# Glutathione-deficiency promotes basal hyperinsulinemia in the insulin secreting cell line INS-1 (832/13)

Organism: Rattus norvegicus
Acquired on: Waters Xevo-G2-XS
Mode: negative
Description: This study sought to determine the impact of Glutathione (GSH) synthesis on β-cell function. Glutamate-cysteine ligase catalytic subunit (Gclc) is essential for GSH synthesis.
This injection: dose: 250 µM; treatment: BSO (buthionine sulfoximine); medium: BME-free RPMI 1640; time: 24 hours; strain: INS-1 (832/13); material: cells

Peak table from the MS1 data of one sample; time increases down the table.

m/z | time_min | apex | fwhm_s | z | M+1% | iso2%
320.190 | 0.67 | 1.9e4 | 3 | - | - | -
1143.728 | 0.67 | 1.7e4 | 2 | 1 | 66 | 66
187.096 | 0.67 | 1.7e4 | 2 | - | - | -
855.519 | 0.67 | 1.5e4 | 3 | 1 | 39 | -
1119.726 | 0.67 | 1.4e4 | 2 | 1 | 60 | -
1121.741 | 0.67 | 1.3e4 | 3 | 1 | 55 | -
1095.728 | 0.67 | 1.3e4 | 2 | 1 | 61 | -
887.506 | 0.67 | 1.1e4 | 3 | 1 | 53 | 36
1073.739 | 0.67 | 9.6e3 | 2 | 1 | 64 | 47
138.054 | 0.67 | 9.2e3 | 1 | - | - | -
529.424 | 0.67 | 7.3e3 | 1 | - | - | -
195.023 | 0.67 | 6.2e3 | 1 | - | - | -
1125.771 | 0.67 | 6.2e3 | 3 | 1 | 56 | -
165.065 | 0.67 | 5.8e3 | 2 | - | - | -
843.810 | 0.68 | 7.7e4 | 1 | - | - | -
829.500 | 0.68 | 4.5e4 | 2 | 1 | 31 | -
866.046 | 0.68 | 4.4e4 | 1 | - | - | -
505.421 | 0.68 | 3.5e4 | 1 | - | - | -
341.189 | 0.68 | 1.4e4 | 2 | - | - | -
1071.724 | 0.68 | 9.5e3 | 2 | 1 | 47 | -
318.156 | 0.68 | 9.2e3 | 2 | - | - | -
325.665 | 0.68 | 7.8e3 | 3 | - | - | -
853.507 | 0.68 | 6.8e3 | 3 | - | - | -
893.530 | 0.68 | 6.6e3 | 3 | - | - | -
827.485 | 0.68 | 6.0e3 | 2 | - | - | -
1093.713 | 0.68 | 5.5e3 | 1 | - | - | -
831.518 | 0.68 | 7.8e4 | 2 | 1 | 27 | -
818.029 | 0.68 | 6.3e4 | 1 | - | - | -
797.175 | 0.68 | 5.3e4 | 1 | - | - | -
796.167 | 0.68 | 3.7e4 | 1 | - | - | -
316.087 | 0.68 | 2.4e4 | 2 | - | - | -
886.610 | 0.68 | 2.1e4 | 2 | 1 | 41 | -
306.173 | 0.68 | 1.7e4 | 2 | - | - | -
1069.711 | 0.68 | 1.4e4 | 2 | - | - | -
167.061 | 0.68 | 8.1e3 | 3 | - | - | -
477.390 | 0.68 | 7.5e3 | 2 | - | - | -
1045.702 | 0.68 | 6.6e3 | 2 | - | - | -
213.184 | 0.69 | 7.8e4 | 2 | 1 | 14 | -
794.019 | 0.69 | 6.6e4 | 1 | - | - | -
803.495 | 0.69 | 1.9e4 | 2 | - | - | -
